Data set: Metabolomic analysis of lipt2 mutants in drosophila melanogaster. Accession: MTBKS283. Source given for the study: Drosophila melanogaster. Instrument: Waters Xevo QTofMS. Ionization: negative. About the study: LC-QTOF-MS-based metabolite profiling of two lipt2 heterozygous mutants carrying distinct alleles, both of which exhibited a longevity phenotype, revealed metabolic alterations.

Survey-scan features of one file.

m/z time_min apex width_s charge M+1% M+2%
124.008 1.63 2.0e0 7 - - -
191.017 1.65 1.1e1 4 - - -
188.970 1.65 5.1e0 8 - - -
142.975 1.66 1.3e1 16 - - -
142.018 1.69 9.4e0 8 - - -
87.042 1.69 3.0e0 6 - - -
158.990 1.70 6.1e0 8 - - -
229.002 1.70 4.1e0 5 - - -
87.042 1.72 3.0e0 6 - - -
244.968 1.75 4.6e0 4 - - -
188.972 1.76 1.0e1 6 - - -
60.016 1.76 6.6e0 4 - - -
140.004 1.79 4.1e0 4 - - -
91.007 1.84 5.1e0 8 - - -
130.053 1.86 9.1e0 4 - - -
105.019 1.88 5.1e0 4 - - -
203.987 1.88 5.1e0 3 - - -
201.027 1.90 7.1e0 8 - - -
128.964 1.90 5.7e0 6 - - -
78.954 1.91 4.1e0 7 - - -
231.977 1.97 3.0e0 3 - - -
78.960 2.00 4.1e0 3 - - -
240.974 2.03 1.3e1 7 - - -
70.949 2.05 2.0e0 6 - - -
91.001 2.06 5.1e0 9 - - -
128.960 2.16 6.1e0 10 - - -
96.969 2.16 6.1e0 7 - - -
142.970 2.25 1.0e1 8 - - -
96.968 2.28 8.1e0 8 - - -
182.970 2.28 7.1e0 5 - - -
60.014 2.30 7.1e0 8 - - -
240.967 2.32 1.5e1 16 - - -
188.970 2.32 7.1e0 8 - - -
105.020 2.32 4.1e0 6 - - -
244.973 2.38 9.1e0 6 - - -
344.028 2.40 9.1e0 8 - - -
338.058 2.42 8.1e0 5 - - -
116.971 2.45 4.1e0 4 - - -
226.946 2.45 3.0e0 5 - - -
114.061 2.46 3.0e0 6 - - -
242.961 2.48 1.1e1 6 - - -
158.991 2.49 7.1e0 9 - - -
179.055 2.54 2.0e0 5 - - -
128.956 2.55 8.1e0 5 - - -
142.015 2.56 9.1e0 7 - - -
61.017 2.56 3.0e0 6 - - -
60.015 2.58 4.1e0 6 - - -
187.014 2.60 2.0e0 8 - - -
244.966 2.61 7.1e0 7 - - -
172.832 2.61 2.0e0 5 - - -
218.008 2.63 1.1e1 6 - - -
187.014 2.65 2.0e0 8 - - -
188.970 2.67 1.0e1 14 - - -
96.973 2.67 8.1e0 6 - - -
242.974 2.67 7.8e0 6 - - -
158.989 2.68 7.1e0 4 - - -
174.955 2.73 3.0e0 3 - - -
70.943 2.73 2.0e0 6 - - -
128.006 2.74 4.1e0 4 - - -
134.045 2.75 5.1e0 6 - - -
78.957 2.76 2.0e0 4 - - -
229.075 2.77 4.1e0 5 - - -
414.163 2.79 6.1e0 4 - - -
242.962 2.80 7.1e0 9 - - -
187.006 2.80 2.0e0 7 - - -
140.011 2.83 3.0e0 6 - - -
142.019 2.88 1.1e1 14 - - -
118.921 2.88 6.1e0 4 - - -
182.963 2.88 5.0e0 8 - - -
60.017 2.89 8.1e0 3 - - -
219.071 2.89 7.1e0 7 - - -
144.043 2.90 1.1e1 8 - - -
188.975 2.90 1.0e1 4 - - -
128.956 2.90 6.1e0 6 - - -
158.053 2.90 3.0e0 6 - - -
174.051 2.93 4.1e0 6 - - -
87.048 3.00 2.0e0 13 - - -
201.017 3.01 5.1e0 6 - - -
188.971 3.02 1.0e1 10 - - -
91.003 3.04 5.1e0 4 - - -
96.969 3.05 5.1e0 8 - - -
96.965 3.07 4.5e0 13 - - -
156.105 3.09 4.1e0 4 - - -
60.016 3.11 8.1e0 8 - - -
89.027 3.11 7.1e0 6 - - -
228.162 3.11 5.1e0 6 - - -
87.048 3.11 2.0e0 13 - - -
142.021 3.12 8.7e0 7 - - -
105.023 3.12 3.0e0 8 - - -
299.003 3.14 7.2e0 8 - - -
103.002 3.19 7.1e0 3 - - -
70.944 3.19 4.1e0 8 - - -
219.004 3.19 4.1e0 6 - - -
116.973 3.19 2.0e0 6 - - -
78.960 3.21 2.0e0 3 - - -
120.037 3.23 3.0e0 4 - - -
158.987 3.26 6.1e0 7 - - -
188.975 3.29 9.8e0 7 - - -
87.037 3.30 2.0e0 4 - - -
142.017 3.31 1.0e1 6 - - -
157.989 3.35 3.0e0 4 - - -
96.969 3.36 5.1e0 5 - - -
142.025 3.37 1.1e1 6 - - -
70.948 3.37 3.0e0 4 - - -
240.966 3.40 8.1e0 6 - - -
114.054 3.40 4.3e0 15 - - -
214.989 3.43 9.1e0 4 - - -
117.221 3.44 7.1e0 5 - - -
195.059 3.44 3.0e0 9 - - -
118.920 3.46 1.2e1 8 - - -
240.970 3.47 1.2e1 5 - - -
305.013 3.47 9.2e0 3 - - -
158.993 3.49 6.1e0 6 - - -
120.034 3.50 4.1e0 8 - - -
91.003 3.52 6.1e0 8 - - -
73.026 3.53 6.1e0 2 - - -
218.003 3.56 1.3e1 6 - - -
121.032 3.56 3.0e0 7 - - -
201.020 3.57 6.1e0 10 - - -
128.961 3.58 5.1e0 6 - - -
170.838 3.59 6.1e0 7 - - -
105.021 3.60 4.1e0 3 - - -
72.947 3.60 3.0e0 10 - - -
60.015 3.63 8.0e0 4 - - -
157.988 3.66 3.0e0 5 - - -
218.012 3.67 1.0e1 4 - - -
118.920 3.67 3.0e0 6 - - -
122.023 3.70 6.1e0 5 - - -
138.023 3.70 4.1e0 6 - - -
89.025 3.73 1.0e1 8 - - -
117.020 3.73 5.4e0 7 - - -
142.023 3.74 1.3e1 6 - - -
116.972 3.74 3.6e0 8 - - -
220.995 3.75 4.1e0 8 - - -
188.970 3.77 9.1e0 7 - - -
60.018 3.77 6.1e0 8 - - -
244.974 3.78 6.1e0 4 - - -
228.044 3.79 1.4e1 4 - - -
132.870 3.79 5.1e0 5 - - -
179.055 3.79 3.0e0 4 - - -
192.965 3.80 3.0e0 6 - - -
158.999 3.81 5.1e0 3 - - -
171.063 3.82 3.0e0 8 - - -
125.041 3.84 4.1e0 5 - - -
174.112 3.84 4.0e0 6 - - -
96.964 3.85 1.1e1 7 - - -
61.014 3.86 3.0e0 4 - - -
157.998 3.88 5.1e0 6 - - -
102.958 3.88 3.0e0 9 - - -
104.956 3.88 3.0e0 9 - - -
116.975 3.95 4.1e0 6 - - -
128.955 3.96 6.1e0 6 - - -
240.966 3.98 1.2e1 3 - - -
117.022 3.98 8.1e0 11 - - -
102.958 3.99 3.0e0 9 - - -
218.002 4.03 1.2e1 7 - - -
91.002 4.03 4.1e0 4 - - -
96.967 4.05 9.1e0 8 - - -
87.008 4.08 5.1e0 6 - - -
242.965 4.14 1.0e1 7 - - -
114.056 4.14 6.1e0 10 - - -
89.024 4.17 9.1e0 6 - - -
158.988 4.17 6.1e0 4 - - -
244.968 4.19 6.1e0 4 - - -
125.034 4.19 6.1e0 8 - - -
70.950 4.19 4.6e0 3 - - -
87.012 4.21 6.1e0 6 - - -
232.986 4.24 1.1e1 4 - - -
60.019 4.24 6.7e0 23 - - -
209.006 4.26 4.1e0 7 - - -
129.018 4.27 1.4e1 3 - - -
89.019 4.27 4.3e0 8 - - -
101.025 4.28 1.1e1 6 - - -
99.040 4.28 4.0e0 4 - - -
128.956 4.29 8.1e0 4 - - -
99.009 4.30 3.0e0 6 - - -
60.012 4.31 7.1e0 3 - - -
91.004 4.31 5.1e0 11 - - -
218.006 4.34 8.1e0 5 - - -
179.055 4.35 3.0e0 2 - - -
188.970 4.36 1.1e1 13 - - -
158.992 4.36 6.1e0 5 - - -
242.966 4.37 1.1e1 4 - - -
142.018 4.40 1.4e1 21 - - -
299.009 4.40 7.1e0 6 - - -
61.015 4.40 4.1e0 4 - - -
105.019 4.41 3.0e0 6 - - -
116.974 4.44 4.1e0 7 - - -
73.036 4.44 2.0e0 9 - - -
184.957 4.44 2.0e0 11 - - -
220.999 4.47 7.8e0 6 - - -
61.022 4.47 3.0e0 6 - - -
157.997 4.49 4.1e0 4 - - -
204.123 4.49 3.0e0 7 - - -
158.985 4.52 7.1e0 7 - - -
87.047 4.52 5.1e0 4 - - -
117.020 4.52 4.1e0 6 - - -
103.037 4.55 3.0e0 6 - - -
374.995 4.56 3.0e0 6 - - -
171.061 4.56 3.0e0 8 - - -
116.972 4.61 4.1e0 6 - - -
191.087 4.63 3.0e0 3 - - -
128.956 4.65 7.1e0 15 - - -
88.992 4.65 2.0e0 6 - - -
72.944 4.66 5.1e0 5 - - -
70.944 4.66 2.0e0 9 - - -
273.008 4.68 3.0e0 5 - - -
179.056 4.70 4.1e0 7 - - -
85.031 4.71 2.0e0 8 - - -
201.029 4.72 7.1e0 5 - - -
101.026 4.73 6.0e0 6 - - -
275.001 4.73 3.0e0 5 - - -
172.833 4.75 1.4e1 6 - - -
87.046 4.76 1.2e1 8 - - -
280.146 4.76 3.0e0 7 - - -
182.970 4.78 4.1e0 8 - - -
125.041 4.78 3.0e0 8 - - -
218.007 4.83 1.0e1 6 - - -
232.984 4.83 1.0e1 6 - - -
60.020 4.84 9.7e0 10 - - -
87.043 4.85 6.1e0 11 - - -
142.020 4.86 1.1e1 10 - - -
172.831 4.89 1.5e1 5 - - -
221.002 4.89 3.0e0 6 - - -
156.106 4.89 3.0e0 6 - - -
182.985 4.90 1.4e1 4 - - -
118.921 4.90 1.0e1 6 - - -
222.071 4.90 7.1e0 3 - - -
73.028 4.90 6.1e0 3 - - -
72.943 4.90 6.1e0 5 - - -
170.044 4.91 1.5e1 4 - - -
118.917 4.91 8.1e0 6 - - -
133.013 4.91 6.8e0 8 - - -
186.072 4.91 6.1e0 5 - - -
128.958 4.92 6.1e0 4 - - -
228.170 4.96 3.0e0 4 - - -
188.970 4.97 1.0e1 6 - - -
89.025 4.98 6.8e0 6 - - -
73.035 4.98 3.0e0 8 - - -
105.022 4.99 4.7e0 6 - - -
96.967 5.00 1.4e1 11 - - -
275.016 5.00 1.0e1 6 - - -
223.028 5.00 4.1e0 8 - - -
61.018 5.01 3.0e0 4 - - -
232.986 5.03 1.5e1 4 - - -
188.965 5.06 1.1e1 8 - - -
484.955 5.07 1.3e1 8 - - -
374.983 5.07 3.0e0 6 - - -
217.999 5.08 7.1e0 5 - - -
133.012 5.11 7.1e0 6 - - -
91.002 5.11 4.1e0 6 - - -
171.063 5.12 8.1e0 8 - - -
158.991 5.12 8.1e0 6 - - -
169.052 5.12 7.2e0 7 - - -
174.038 5.12 7.1e0 8 - - -
174.833 5.13 5.1e0 5 - - -
72.943 5.14 5.1e0 7 - - -
101.032 5.14 3.3e0 7 - - -
114.053 5.14 3.0e0 6 - - -
70.944 5.17 4.8e0 6 - - -
297.923 5.18 6.0e0 5 - - -
103.043 5.19 4.1e0 15 - - -
131.037 5.20 1.2e1 6 - - -
182.987 5.20 4.7e0 4 - - -
157.991 5.21 5.2e0 6 - - -
116.973 5.26 5.1e0 10 - - -
91.004 5.26 4.1e0 6 - - -
96.960 5.31 1.3e1 3 - - -
201.028 5.31 9.1e0 6 - - -
634.129 5.32 1.4e1 5 - - -
172.832 5.35 9.1e0 5 - - -
75.006 5.35 3.0e0 5 - - -
299.022 5.35 3.0e0 4 - - -
188.974 5.36 1.4e1 8 - - -
136.872 5.36 3.0e0 4 - - -
360.967 5.38 1.0e1 4 - - -
142.025 5.38 9.1e0 6 - - -
368.997 5.43 1.5e1 6 - - -
174.831 5.46 9.1e0 6 - - -
128.956 5.48 7.1e0 4 - - -
190.051 5.49 1.2e1 4 - - -
89.025 5.49 7.0e0 6 - - -
353.044 5.49 2.0e0 6 - - -
222.074 5.50 4.1e0 5 - - -
111.009 5.52 7.1e0 3 - - -
129.020 5.53 6.1e0 7 - - -
115.006 5.53 6.1e0 6 - - -
87.046 5.54 6.1e0 4 - - -
221.006 5.55 3.0e0 5 - - -
191.088 5.57 3.0e0 8 - - -
142.023 5.59 1.5e1 10 - - -
188.975 5.59 1.1e1 6 - - -
103.037 5.59 2.0e0 5 - - -
142.597 5.61 1.0e0 6 - - -
169.053 5.62 1.1e1 6 - - -
218.009 5.62 8.1e0 6 - - -
91.003 5.64 4.1e0 5 - - -
170.838 5.66 1.4e1 3 - - -
172.835 5.66 1.0e1 3 - - -
255.228 5.68 3.0e0 6 - - -
169.048 5.69 1.3e1 3 - - -
158.991 5.70 7.6e0 8 - - -
57.035 5.70 6.1e0 7 - - -
218.311 5.70 2.0e0 4 - - -
303.959 5.71 1.5e1 11 - - -
101.020 5.71 8.1e0 4 - - -
89.026 5.71 7.1e0 11 - - -
85.031 5.71 7.1e0 8 - - -
105.023 5.71 3.0e0 7 - - -
328.047 5.73 5.1e0 4 - - -
618.032 5.74 4.2e0 4 - - -
133.017 5.75 4.1e0 8 - - -
87.047 5.78 9.1e0 11 - - -
115.006 5.78 6.1e0 18 - - -
103.043 5.78 3.3e0 4 - - -
188.973 5.80 1.5e1 7 - - -
103.004 5.80 4.1e0 4 - - -
645.067 5.82 3.0e0 5 - - -
91.003 5.83 5.1e0 4 - - -
170.840 5.84 1.5e1 4 - - -
240.969 5.84 1.1e1 4 - - -
158.997 5.85 5.1e0 3 - - -
155.008 5.85 3.0e0 6 - - -
105.020 5.87 3.0e0 3 - - -
142.019 5.88 1.4e1 7 - - -
169.053 5.88 1.2e1 4 - - -
174.957 5.91 4.1e0 4 - - -
226.957 5.91 2.0e0 5 - - -
128.010 5.94 7.1e0 5 - - -
142.023 5.95 1.0e1 8 - - -
158.989 5.95 8.7e0 3 - - -
223.021 5.95 6.1e0 7 - - -
232.994 5.96 8.1e0 5 - - -
116.979 5.96 5.1e0 4 - - -
169.052 5.97 8.1e0 6 - - -
184.975 5.97 7.1e0 5 - - -
128.957 5.99 9.1e0 5 - - -
143.075 5.99 7.7e0 9 - - -
115.039 6.02 1.2e1 4 - - -
161.080 6.02 5.0e0 6 - - -
240.972 6.03 1.5e1 6 - - -
188.965 6.03 8.1e0 6 - - -
60.018 6.03 7.7e0 15 - - -
114.058 6.04 3.0e0 5 - - -
101.021 6.08 3.0e0 4 - - -
303.955 6.10 7.0e0 4 - - -
284.996 6.10 6.1e0 4 - - -
70.948 6.10 2.0e0 4 - - -
218.006 6.11 1.3e1 7 - - -
244.968 6.13 9.1e0 8 - - -
85.027 6.19 8.1e0 6 - - -
91.005 6.22 8.1e0 4 - - -
118.924 6.22 3.0e0 4 - - -
242.962 6.23 1.1e1 5 - - -
155.071 6.23 5.1e0 8 - - -
60.016 6.27 6.1e0 9 - - -
61.016 6.27 4.1e0 4 - - -
129.094 6.29 5.1e0 5 - - -
158.991 6.30 8.1e0 6 - - -
155.078 6.30 5.1e0 8 - - -
204.984 6.32 3.0e0 4 - - -
169.046 6.33 3.0e0 6 - - -
142.021 6.34 1.4e1 8 - - -
270.969 6.34 4.1e0 4 - - -
96.968 6.37 7.1e0 6 - - -
242.973 6.38 9.1e0 7 - - -
143.026 6.39 7.5e0 5 - - -
87.042 6.40 6.1e0 4 - - -
72.942 6.43 3.0e0 5 - - -
70.949 6.44 3.0e0 5 - - -
101.019 6.44 2.0e0 4 - - -
191.022 6.46 1.0e1 10 - - -
120.037 6.47 3.0e0 6 - - -
142.018 6.48 1.4e1 25 - - -
60.019 6.50 7.1e0 5 - - -
218.142 6.50 2.0e0 6 - - -
103.041 6.52 4.1e0 5 - - -
89.026 6.53 7.1e0 11 - - -
184.958 6.53 4.5e0 4 - - -
105.020 6.53 4.1e0 5 - - -
140.011 6.54 2.0e0 5 - - -
143.071 6.55 1.2e1 4 - - -
116.972 6.55 6.5e0 4 - - -
118.921 6.55 5.1e0 3 - - -
99.042 6.57 3.0e0 10 - - -
158.993 6.59 9.1e0 13 - - -
129.092 6.59 4.1e0 2 - - -
228.171 6.61 5.1e0 8 - - -
240.971 6.62 1.6e1 8 - - -
89.020 6.62 7.1e0 4 - - -
226.956 6.64 3.0e0 5 - - -
96.967 6.67 8.1e0 15 - - -
87.044 6.68 5.1e0 9 - - -
284.992 6.68 4.1e0 5 - - -
157.081 6.68 2.0e0 8 - - -
188.971 6.71 1.2e1 10 - - -
157.995 6.71 5.9e0 6 - - -
102.959 6.72 2.0e0 7 - - -
128.963 6.74 1.0e1 6 - - -
114.058 6.75 6.1e0 9 - - -
